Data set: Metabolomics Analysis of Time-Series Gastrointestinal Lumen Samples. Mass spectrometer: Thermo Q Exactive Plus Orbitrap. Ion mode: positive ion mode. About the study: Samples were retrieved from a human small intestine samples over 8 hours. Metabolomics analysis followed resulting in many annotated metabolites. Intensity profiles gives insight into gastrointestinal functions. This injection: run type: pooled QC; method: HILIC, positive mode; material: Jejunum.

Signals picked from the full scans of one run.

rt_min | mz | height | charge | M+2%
9.57 | 404.252 | 5.6e5 | - | -
9.57 | 234.182 | 3.8e5 | - | -
9.59 | 72.081 | 2.2e6 | - | -
9.59 | 183.161 | 4.0e5 | - | -
9.59 | 198.177 | 2.4e5 | - | -
9.60 | 118.065 | 2.5e6 | - | -
9.60 | 70.065 | 5.0e5 | - | -
9.60 | 176.117 | 2.3e6 | - | -
9.60 | 356.276 | 1.3e6 | 1 | 6
9.60 | 197.102 | 8.2e5 | - | -
9.60 | 371.214 | 6.0e5 | - | -
9.60 | 116.071 | 5.3e5 | - | -
9.60 | 292.199 | 3.2e5 | - | -
9.61 | 77.039 | 2.0e6 | - | -
9.61 | 214.102 | 1.1e6 | - | -
9.61 | 130.098 | 7.0e5 | - | -
9.61 | 262.104 | 3.3e5 | - | -
9.63 | 214.034 | 7.0e5 | - | -
9.63 | 220.094 | 4.6e5 | - | -
9.63 | 90.092 | 1.1e6 | - | -
9.63 | 214.151 | 4.8e5 | - | -
9.63 | 241.130 | 4.2e5 | - | -
9.63 | 85.029 | 3.1e5 | - | -
9.63 | 325.114 | 3.1e5 | - | -
9.63 | 315.203 | 2.7e5 | - | -
9.64 | 522.204 | 2.0e6 | 1 | -
9.64 | 329.194 | 1.1e6 | 1 | -
9.64 | 257.125 | 5.2e5 | - | -
9.64 | 175.164 | 4.4e5 | - | -
9.64 | 550.235 | 3.1e5 | - | -
9.64 | 342.140 | 2.9e5 | - | -
9.64 | 339.665 | 2.6e5 | - | -
9.64 | 97.029 | 2.5e5 | - | -
9.65 | 244.166 | 2.4e6 | 1 | -
9.65 | 294.162 | 4.1e5 | - | -
9.65 | 319.141 | 3.8e5 | - | -
9.65 | 175.133 | 2.7e5 | - | -
9.66 | 111.092 | 2.0e6 | - | -
9.66 | 247.105 | 4.2e5 | - | -
9.66 | 175.130 | 5.1e5 | - | -
9.66 | 175.160 | 2.9e5 | - | -
9.66 | 269.086 | 2.6e5 | - | -
9.67 | 213.099 | 2.2e6 | - | -
9.67 | 92.131 | 1.2e6 | - | -
9.67 | 115.103 | 6.9e5 | - | -
9.67 | 154.157 | 5.7e5 | - | -
9.67 | 101.079 | 5.6e5 | - | -
9.67 | 184.074 | 3.6e5 | - | -
9.67 | 178.059 | 3.4e5 | - | -
9.67 | 177.145 | 2.9e5 | - | -
9.67 | 225.124 | 2.5e5 | - | -
9.68 | 169.095 | 1.5e6 | - | -
9.68 | 129.103 | 1.5e6 | - | -
9.68 | 110.072 | 1.4e6 | - | -
9.68 | 148.111 | 6.5e5 | - | -
9.68 | 214.106 | 4.5e5 | - | -
9.68 | 293.219 | 3.9e5 | - | -
9.68 | 191.077 | 3.1e5 | - | -
9.69 | 301.188 | 9.1e5 | - | -
9.69 | 651.284 | 5.7e5 | - | -
9.69 | 365.106 | 2.8e5 | - | -
9.70 | 318.203 | 2.4e5 | - | -
9.70 | 72.081 | 2.1e6 | - | -
9.71 | 367.173 | 7.2e5 | 1 | -
9.71 | 262.104 | 3.1e5 | - | -
9.71 | 277.115 | 3.0e5 | - | -
9.72 | 117.099 | 1.9e6 | - | -
9.72 | 214.032 | 7.3e5 | - | -
9.72 | 72.078 | 5.1e5 | - | -
9.72 | 133.098 | 5.0e5 | - | -
9.72 | 116.071 | 4.6e5 | 1 | -
9.72 | 381.189 | 3.6e5 | - | -
9.72 | 359.205 | 3.6e5 | - | -
9.73 | 214.102 | 1.1e6 | - | -
9.73 | 285.120 | 5.3e5 | - | -
9.73 | 218.150 | 2.0e6 | 1 | -
9.74 | 257.125 | 4.9e5 | 1 | -
9.75 | 400.231 | 5.9e5 | 1 | -
9.75 | 386.216 | 3.0e5 | - | -
9.75 | 221.077 | 2.7e5 | - | -
9.76 | 116.107 | 9.0e5 | - | -
9.76 | 247.141 | 2.5e5 | - | -
9.77 | 102.128 | 2.4e6 | - | -
9.77 | 331.199 | 2.7e6 | 1 | -
9.77 | 284.136 | 2.1e6 | 1 | -
9.77 | 77.039 | 2.0e6 | - | -
9.77 | 333.665 | 2.6e5 | - | -
9.77 | 231.112 | 2.3e5 | - | -
9.78 | 118.087 | 2.6e6 | - | -
9.78 | 72.081 | 2.3e6 | - | -
9.78 | 214.085 | 2.2e6 | - | -
9.78 | 111.092 | 2.1e6 | - | -
9.78 | 198.182 | 2.5e5 | - | -
9.78 | 372.226 | 2.4e5 | - | -
9.79 | 90.092 | 1.4e6 | - | -
9.80 | 243.110 | 1.7e6 | 1 | -
9.80 | 319.162 | 1.3e6 | 1 | -
9.80 | 358.210 | 1.1e6 | 1 | -
9.80 | 684.258 | 4.7e5 | 1 | -
9.80 | 85.029 | 2.9e5 | - | -
9.81 | 102.128 | 2.5e6 | - | -
9.81 | 522.204 | 1.6e6 | 1 | -
9.81 | 550.236 | 4.9e5 | 1 | -
9.81 | 304.188 | 3.9e5 | - | -
9.81 | 325.114 | 2.6e5 | - | -
9.81 | 135.102 | 7.6e5 | - | -
9.81 | 140.996 | 2.3e5 | - | -
9.83 | 365.106 | 1.3e6 | 1 | -
9.83 | 360.151 | 6.4e5 | - | -
9.83 | 388.183 | 3.0e5 | - | -
9.84 | 184.986 | 1.6e6 | 1 | 41
9.84 | 214.109 | 3.7e5 | - | -
9.84 | 116.972 | 3.4e5 | - | -
9.84 | 214.146 | 7.1e5 | - | -
9.84 | 143.959 | 5.8e5 | - | -
9.85 | 139.988 | 3.9e5 | - | -
9.85 | 140.996 | 3.5e5 | - | -
9.86 | 111.092 | 2.1e6 | - | -
9.87 | 214.150 | 5.1e5 | - | -
9.87 | 294.149 | 3.3e5 | - | -
9.88 | 118.087 | 2.5e6 | - | -
9.88 | 684.258 | 5.3e5 | 1 | -
9.89 | 74.098 | 4.9e5 | - | -
9.90 | 60.045 | 6.0e5 | - | -
9.91 | 232.141 | 1.2e6 | 1 | -
9.91 | 270.120 | 1.2e6 | 1 | -
9.91 | 204.135 | 1.1e6 | 1 | -
9.91 | 83.061 | 6.2e5 | - | -
9.91 | 304.163 | 6.2e5 | - | -
9.91 | 279.155 | 2.5e5 | - | -
9.92 | 335.075 | 2.3e6 | 1 | -
9.92 | 118.066 | 2.0e6 | - | -
9.92 | 276.156 | 6.9e5 | 1 | -
9.92 | 101.079 | 5.0e5 | - | -
9.92 | 357.057 | 4.5e5 | - | -
9.92 | 380.133 | 2.6e5 | - | -
9.92 | 142.004 | 2.4e5 | - | -
9.92 | 102.128 | 2.4e6 | - | -
9.92 | 262.152 | 1.5e6 | - | -
9.93 | 77.039 | 2.0e6 | - | -
9.93 | 275.172 | 9.5e5 | 1 | -
9.93 | 251.161 | 6.9e5 | 1 | -
9.94 | 303.179 | 7.3e5 | - | -
9.95 | 214.034 | 6.5e5 | 1 | -
9.95 | 327.142 | 4.7e5 | - | -
9.96 | 118.087 | 2.5e6 | - | -
9.96 | 214.101 | 1.0e6 | - | -
9.96 | 88.112 | 6.5e5 | - | -
9.96 | 214.145 | 5.3e5 | - | -
9.96 | 234.145 | 1.3e6 | 1 | -
9.96 | 403.184 | 4.5e5 | 1 | -
9.97 | 406.219 | 1.0e6 | 1 | -
9.97 | 135.102 | 8.2e5 | - | -
9.98 | 102.128 | 2.3e6 | - | -
9.98 | 111.092 | 1.5e6 | - | -
9.98 | 122.097 | 7.0e5 | - | -
9.98 | 290.147 | 6.0e5 | - | -
10.00 | 77.039 | 2.1e6 | 1 | -
10.00 | 262.141 | 5.0e5 | - | -
10.00 | 261.157 | 1.4e6 | 1 | -
10.00 | 289.163 | 1.0e6 | 1 | -
10.00 | 116.107 | 7.3e5 | 1 | -
10.02 | 389.168 | 3.2e5 | - | -
10.02 | 851.267 | 2.5e5 | 1 | -
10.03 | 241.032 | 1.6e6 | 1 | 11
10.03 | 245.057 | 6.4e5 | - | -
10.03 | 331.149 | 3.4e5 | - | -
10.03 | 601.197 | 3.4e5 | - | -
10.03 | 337.173 | 3.2e5 | - | -
10.03 | 263.014 | 2.7e5 | - | -
10.04 | 122.097 | 7.4e5 | - | -
10.05 | 118.087 | 2.6e6 | - | -
10.05 | 75.100 | 1.3e6 | - | -
10.05 | 61.040 | 2.7e5 | - | -
10.06 | 400.161 | 3.2e5 | - | -
10.07 | 95.049 | 7.5e5 | 1 | -
10.08 | 77.039 | 2.1e6 | 1 | -
10.08 | 214.101 | 1.2e6 | - | -
10.08 | 90.092 | 2.2e6 | - | -
10.09 | 689.213 | 5.7e5 | - | -
10.10 | 684.257 | 5.7e5 | 1 | -
10.10 | 214.036 | 4.8e5 | - | -
10.11 | 118.065 | 2.7e6 | - | -
10.11 | 60.045 | 7.7e5 | - | -
10.12 | 152.036 | 1.1e6 | 1 | 8
10.12 | 169.046 | 8.5e5 | - | -
10.12 | 265.016 | 5.4e5 | 1 | 41
10.12 | 82.014 | 2.4e5 | - | -
10.12 | 102.128 | 2.5e6 | - | -
10.12 | 111.010 | 8.2e5 | - | -
10.12 | 129.020 | 7.6e5 | 1 | -
10.12 | 214.030 | 6.5e5 | - | -
10.12 | 242.000 | 4.9e5 | 1 | 26
10.12 | 82.537 | 4.0e5 | - | -
10.12 | 146.030 | 3.8e5 | - | -
10.12 | 214.068 | 3.0e5 | - | -
10.16 | 111.092 | 1.9e6 | - | -
10.19 | 214.102 | 1.0e6 | - | -
10.20 | 105.045 | 2.9e5 | - | -
10.21 | 101.079 | 5.6e5 | - | -
